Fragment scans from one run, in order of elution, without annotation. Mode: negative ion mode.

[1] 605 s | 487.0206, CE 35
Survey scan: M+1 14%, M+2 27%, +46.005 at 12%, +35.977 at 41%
peak_mz: 110.9599, 204.9877, 206.9787, 228.9890, 264.9888, 266.9850, 302.9850, 316.9821, 322.9915, 328.4041, 338.9866, 340.9818, 342.9973, 358.9926, 363.0035, 366.9786, 369.0380, 383.0106, 386.9865, 406.9925, 426.9751, 487.0172
relative abundance: 6, 6, 6, 5, 10, 13, 87, 16, 100, 5, 8, 15, 65, 8, 40, 10, 6, 12, 12, 10, 9, 23

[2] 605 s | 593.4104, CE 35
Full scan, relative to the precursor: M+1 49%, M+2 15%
peak_mz: 77.0867, 96.9194, 240.9504, 248.2325, 303.1808, 320.9963, 368.9962, 389.0033, 456.7909, 511.7499, 547.4009
relative abundance: 37, 34, 36, 42, 50, 66, 58, 50, 41, 41, 100

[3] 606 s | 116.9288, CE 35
peak_mz: 99.9254, 100.9255, 116.9281
relative abundance: 100, 5, 94

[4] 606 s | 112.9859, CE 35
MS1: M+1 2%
peak_mz: 68.9954, 112.9851
relative abundance: 100, 3

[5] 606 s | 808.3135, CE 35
peak_mz: 96.8576, 96.9101, 109.8496, 110.8983, 116.1151, 145.0637, 147.0537, 218.8480, 263.7690, 360.7468, 403.4562, 618.0938, 638.6585, 638.7248
relative abundance: 45, 37, 51, 46, 51, 61, 60, 82, 82, 78, 72, 88, 100, 86

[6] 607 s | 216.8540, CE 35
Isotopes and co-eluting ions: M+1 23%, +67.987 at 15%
peak_mz: 59.0529, 61.9881, 68.9955, 92.9954, 99.9254, 104.9957, 116.9282, 128.9957, 152.9966, 156.9901, 176.9962, 197.0026, 199.8506, 216.8531
relative abundance: 2, 2, 3, 2, 18, 3, 100, 4, 9, 4, 2, 5, 85, 33

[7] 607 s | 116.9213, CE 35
peak_mz: 99.9255, 100.9256
relative abundance: 100, 4

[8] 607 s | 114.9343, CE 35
peak_mz: 68.9954, 97.9309, 114.9336
relative abundance: 3, 100, 90

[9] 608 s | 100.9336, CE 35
peak_mz: 83.9304, 100.9331
relative abundance: 37, 100

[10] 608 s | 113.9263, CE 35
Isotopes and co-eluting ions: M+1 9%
peak_mz: 68.9955, 69.9988, 81.9363, 97.9310, 113.9259
relative abundance: 72, 11, 1, 100, 76

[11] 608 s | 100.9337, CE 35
peak_mz: 58.0295, 83.9304, 84.9306
relative abundance: 3, 6, 100

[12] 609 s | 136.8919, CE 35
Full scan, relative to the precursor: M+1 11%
peak_mz: 59.9139, 66.9986, 80.0170, 92.9046, 93.0342, 99.9254, 101.9240, 116.9953, 136.8912
relative abundance: 1, 2, 1, 1, 14, 26, 2, 3, 100

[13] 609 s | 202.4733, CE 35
peak_mz: 60.9435, 61.9880, 66.9987, 75.0048, 99.9254, 100.9256, 100.9333, 101.9236, 114.9988, 116.9281, 116.9954, 117.0190, 117.9282, 119.0109, 144.9225, 154.9921, 182.9871
relative abundance: 3, 3, 3, 3, 23, 16, 17, 3, 3, 100, 28, 4, 13, 3, 3, 8, 15

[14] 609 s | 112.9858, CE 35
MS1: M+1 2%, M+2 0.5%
peak_mz: 68.9955, 112.9853
relative abundance: 100, 3

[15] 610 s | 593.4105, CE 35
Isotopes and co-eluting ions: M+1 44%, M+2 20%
peak_mz: 97.9466, 191.0933, 252.0955, 253.2244, 303.1812, 320.9952, 321.1920, 368.9964, 389.0032, 428.9981, 547.4033
relative abundance: 23, 25, 24, 26, 50, 34, 37, 36, 61, 29, 100

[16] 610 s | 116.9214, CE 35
peak_mz: 99.9254, 100.9255
relative abundance: 100, 5

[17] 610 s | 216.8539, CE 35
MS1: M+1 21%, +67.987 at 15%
peak_mz: 61.9879, 68.9955, 82.9934, 96.9896, 99.9255, 104.9955, 116.9282, 128.9956, 132.9904, 149.0018, 152.9967, 156.9899, 170.8869, 176.9960, 196.9857, 197.0029, 198.8221, 199.8505, 216.8531
relative abundance: 2, 4, 2, 2, 15, 5, 100, 6, 3, 3, 10, 3, 2, 4, 2, 6, 3, 91, 45

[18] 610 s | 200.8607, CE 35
peak_mz: 56.8906, 99.9254, 100.9673, 116.9281, 116.9952, 125.0533, 132.9903, 139.1123, 140.9952, 152.9961, 160.9854, 163.0239, 165.1264, 180.9907, 200.8583
relative abundance: 2, 100, 2, 3, 2, 2, 4, 4, 2, 3, 2, 2, 2, 6, 39

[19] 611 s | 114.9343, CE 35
peak_mz: 68.9954, 97.9308, 114.9335
relative abundance: 2, 100, 91

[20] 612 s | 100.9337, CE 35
peak_mz: 83.9305, 100.9332
relative abundance: 41, 100

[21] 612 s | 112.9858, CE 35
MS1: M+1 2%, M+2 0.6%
peak_mz: 68.9954, 112.9851
relative abundance: 100, 3

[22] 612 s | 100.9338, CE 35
peak_mz: 58.0296, 73.9635, 83.9304, 84.9306, 89.0582
relative abundance: 2, 1, 7, 100, 1

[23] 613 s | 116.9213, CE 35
peak_mz: 99.9254, 100.9255
relative abundance: 100, 6

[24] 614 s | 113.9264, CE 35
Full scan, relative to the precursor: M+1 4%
peak_mz: 68.9955, 69.9988, 81.9361, 97.9310, 113.9258
relative abundance: 49, 8, 3, 100, 73

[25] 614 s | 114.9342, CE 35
peak_mz: 68.9954, 71.0135, 97.9309, 114.9335
relative abundance: 2, 1, 100, 88

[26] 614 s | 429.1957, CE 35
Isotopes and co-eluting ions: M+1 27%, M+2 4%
peak_mz: 99.9254, 100.9332, 115.9203, 116.9281, 154.9437, 172.9540, 255.2322, 264.9893, 265.0089, 284.9783, 302.9855, 340.9827, 348.9908, 368.9769, 381.1731, 388.9831, 408.9889, 429.1940
relative abundance: 2, 100, 1, 5, 2, 9, 1, 1, 1, 1, 1, 1, 1, 2, 2, 2, 1, 12

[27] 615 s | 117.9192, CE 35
peak_mz: 99.9255, 100.9256, 101.9238, 101.9297
relative abundance: 12, 100, 12, 3

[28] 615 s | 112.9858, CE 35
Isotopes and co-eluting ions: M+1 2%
peak_mz: 68.9954, 112.9851
relative abundance: 100, 3

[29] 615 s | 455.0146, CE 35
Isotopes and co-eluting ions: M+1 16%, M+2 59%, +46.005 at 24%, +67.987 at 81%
peak_mz: 192.9890, 240.9892, 250.9937, 254.9851, 260.9954, 278.9863, 290.9852, 304.9824, 310.9921, 326.9858, 328.9825, 330.9793, 330.9982, 346.9930, 351.0047, 354.9803, 374.9865, 394.9927, 414.9789, 415.0031, 434.9825, 455.0191
relative abundance: 9, 9, 8, 8, 9, 10, 100, 15, 69, 15, 15, 8, 58, 9, 14, 14, 27, 15, 15, 8, 8, 13

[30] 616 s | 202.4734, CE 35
peak_mz: 61.9880, 71.9207, 75.0049, 99.0046, 99.9255, 100.9256, 100.9333, 114.9490, 116.9282, 116.9954, 117.9284, 119.0111, 154.9924, 164.8363, 182.9872
relative abundance: 3, 3, 4, 3, 21, 13, 20, 7, 100, 28, 17, 4, 12, 4, 20

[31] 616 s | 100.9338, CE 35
peak_mz: 83.9304, 100.9331
relative abundance: 37, 100

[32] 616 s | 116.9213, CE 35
peak_mz: 99.9254, 100.9254
relative abundance: 100, 5

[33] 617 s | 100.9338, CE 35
peak_mz: 67.6257, 71.8626, 79.5719, 83.9307, 84.9307, 86.1864, 91.4601, 95.5766
relative abundance: 2, 2, 2, 5, 100, 2, 2, 2

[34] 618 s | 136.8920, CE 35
peak_mz: 66.9987, 92.9045, 93.0341, 99.9253, 101.9238, 116.9952, 136.8912
relative abundance: 1, 1, 6, 25, 2, 2, 100

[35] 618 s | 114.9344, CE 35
peak_mz: 68.9954, 71.0136, 97.9309, 114.9336
relative abundance: 2, 1, 100, 97

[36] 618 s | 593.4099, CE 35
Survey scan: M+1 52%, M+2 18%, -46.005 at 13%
peak_mz: 95.8887, 120.8319, 128.9604, 130.9921, 160.0271, 168.0496, 222.9823, 264.9904, 321.1916, 341.0007, 348.9906, 368.9974, 389.0046, 398.7859, 399.8006, 547.4027, 573.0308
relative abundance: 55, 49, 49, 48, 45, 46, 50, 48, 75, 53, 77, 70, 81, 43, 47, 100, 61

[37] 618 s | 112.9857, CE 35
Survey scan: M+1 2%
peak_mz: 68.9954, 112.9851
relative abundance: 100, 3

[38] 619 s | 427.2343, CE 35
peak_mz: 99.9254, 100.9333, 158.9571, 192.9888, 228.9881, 238.9939, 262.9930, 280.9842, 282.9990, 285.6830, 290.9856, 298.9924, 302.9862, 318.9796, 326.9859, 340.9837, 342.9790, 346.9933, 366.9776, 386.9837, 387.0079, 427.2326
relative abundance: 18, 19, 21, 18, 19, 15, 17, 15, 27, 16, 29, 16, 17, 40, 24, 19, 52, 26, 23, 21, 19, 100

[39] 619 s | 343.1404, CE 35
peak_mz: 92.9953, 99.9255, 100.9333, 158.9572, 159.9286, 160.9364, 161.9079, 162.9155, 173.9442, 174.9519, 175.9603, 176.9313, 177.9390, 201.9755, 262.9928, 282.9808, 282.9995, 302.9861, 303.0059, 322.9922, 328.1165, 343.1395
relative abundance: 9, 53, 27, 24, 23, 33, 11, 17, 18, 19, 9, 16, 42, 11, 11, 12, 11, 38, 11, 20, 13, 100

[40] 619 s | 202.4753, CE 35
peak_mz: 56.9794, 61.9882, 68.9436, 77.8799, 95.0104, 99.9255, 100.9256, 100.9332, 101.9239, 104.1036, 108.9900, 116.9282, 116.9954, 117.9284, 135.0048, 139.8228, 154.9921, 182.9872
relative abundance: 3, 2, 3, 3, 2, 35, 20, 16, 6, 3, 3, 100, 33, 10, 3, 2, 10, 14

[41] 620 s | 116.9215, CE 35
peak_mz: 99.9254, 100.9255
relative abundance: 100, 6

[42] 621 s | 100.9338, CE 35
peak_mz: 83.9305, 100.9332
relative abundance: 41, 100

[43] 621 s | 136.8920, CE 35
peak_mz: 54.9356, 59.0608, 66.9987, 77.0921, 92.9044, 93.0343, 99.9254, 101.9239, 112.9977, 116.9952, 131.8392, 136.8913
relative abundance: 1, 1, 1, 1, 1, 11, 26, 3, 1, 3, 1, 100

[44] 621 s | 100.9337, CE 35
peak_mz: 58.0295, 66.0649, 77.8726, 83.9305, 84.9306
relative abundance: 3, 2, 2, 10, 100

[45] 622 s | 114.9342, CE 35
peak_mz: 68.9954, 71.0135, 97.9309, 114.9336
relative abundance: 2, 2, 100, 88

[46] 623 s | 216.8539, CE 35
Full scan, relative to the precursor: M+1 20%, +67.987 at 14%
peak_mz: 61.9881, 68.9954, 77.9717, 82.9937, 89.0212, 90.0346, 99.9253, 104.9955, 116.9281, 119.8586, 128.9955, 130.9922, 141.8752, 152.9967, 156.9902, 176.9964, 196.9857, 197.0031, 199.8505, 216.8531
relative abundance: 5, 3, 2, 4, 2, 2, 17, 4, 100, 3, 6, 3, 2, 10, 3, 4, 3, 5, 81, 39

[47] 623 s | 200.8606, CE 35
peak_mz: 67.0845, 99.9255, 104.9955, 108.9907, 116.9281, 116.9954, 126.0964, 132.9903, 139.1125, 160.9851, 161.0014, 180.9908, 181.0086, 200.8584
relative abundance: 1, 100, 4, 2, 2, 3, 2, 5, 3, 2, 4, 5, 3, 41

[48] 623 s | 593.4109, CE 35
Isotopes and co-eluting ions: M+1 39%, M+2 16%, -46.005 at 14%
peak_mz: 209.9710, 212.9878, 224.9201, 321.1904, 348.9897, 362.9865, 368.9946, 379.3329, 402.6565, 429.0166, 456.9788, 547.4023
relative abundance: 19, 19, 19, 35, 37, 22, 36, 22, 20, 23, 19, 100

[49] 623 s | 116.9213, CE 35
peak_mz: 99.9254, 100.9255
relative abundance: 100, 5

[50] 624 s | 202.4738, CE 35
peak_mz: 61.9881, 66.9987, 75.0046, 99.0047, 99.9255, 100.9256, 100.9333, 101.9238, 114.9486, 116.9281, 116.9954, 117.9283, 120.8845, 154.9921, 181.8561, 182.9871, 189.8682
relative abundance: 3, 3, 2, 3, 25, 14, 19, 4, 2, 100, 24, 14, 2, 9, 2, 9, 2

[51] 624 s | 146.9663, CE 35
peak_mz: 61.9880, 68.9954, 78.9985, 83.9304, 84.9383, 85.9289, 99.9254, 100.9332, 101.9238, 101.9298, 101.9334, 102.9316, 102.9375, 117.9186, 118.9265, 128.9282
relative abundance: 92, 4, 1, 1, 13, 3, 4, 32, 12, 2, 5, 100, 23, 2, 3, 1

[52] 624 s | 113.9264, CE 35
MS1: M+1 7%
peak_mz: 68.9954, 69.9987, 81.9361, 97.9309, 113.9258
relative abundance: 69, 10, 2, 100, 82

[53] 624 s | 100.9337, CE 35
peak_mz: 54.9987, 59.0135, 72.9493, 74.9615, 83.9306, 84.9384, 85.9289
relative abundance: 14, 100, 7, 7, 11, 21, 76

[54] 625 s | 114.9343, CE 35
peak_mz: 68.9954, 71.0136, 97.9309, 114.9336
relative abundance: 2, 2, 100, 83

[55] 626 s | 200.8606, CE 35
peak_mz: 66.9986, 99.9254, 104.9954, 116.9952, 118.9206, 132.9903, 139.1123, 140.9954, 160.9849, 180.9909, 192.9843, 200.8582
relative abundance: 2, 100, 4, 3, 2, 5, 3, 2, 3, 5, 2, 41

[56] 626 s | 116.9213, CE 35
peak_mz: 99.9254, 100.9254
relative abundance: 100, 6

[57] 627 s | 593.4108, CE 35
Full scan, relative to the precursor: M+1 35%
peak_mz: 101.1089, 108.1059, 126.0381, 224.1704, 314.9874, 321.1909, 342.9801, 346.9138, 348.9889, 368.9966, 380.9767, 389.0031, 409.0101, 429.0151, 547.4030
relative abundance: 12, 13, 14, 13, 16, 24, 23, 13, 17, 17, 19, 19, 28, 16, 100

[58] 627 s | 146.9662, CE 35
peak_mz: 61.9880, 68.9954, 83.9306, 84.9383, 85.9289, 99.9254, 100.9332, 101.9238, 101.9297, 101.9334, 102.9316, 102.9375, 117.9186, 118.9265, 128.9283
relative abundance: 94, 5, 1, 11, 3, 3, 31, 10, 3, 5, 100, 22, 1, 4, 1

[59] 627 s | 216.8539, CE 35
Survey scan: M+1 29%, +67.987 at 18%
peak_mz: 61.9881, 68.9954, 82.9939, 99.9254, 103.8533, 104.9954, 116.9281, 128.9954, 132.9901, 149.0020, 152.9965, 156.9904, 176.9965, 186.0777, 196.9855, 197.0024, 199.8506, 202.1657, 207.9598, 215.0231, 216.8531
relative abundance: 3, 2, 3, 15, 3, 4, 100, 7, 5, 3, 15, 4, 5, 3, 5, 7, 89, 3, 2, 2, 39

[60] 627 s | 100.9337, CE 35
peak_mz: 83.9305, 100.9332
relative abundance: 39, 100

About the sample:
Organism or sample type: Homo sapiens
Instrument: Thermo Orbitrap Fusion Lumos Tribrid
Method: reversed-phase negative mode
Clinical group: leukemia
Material: pre-infusion CD19 CAR-T cells
Run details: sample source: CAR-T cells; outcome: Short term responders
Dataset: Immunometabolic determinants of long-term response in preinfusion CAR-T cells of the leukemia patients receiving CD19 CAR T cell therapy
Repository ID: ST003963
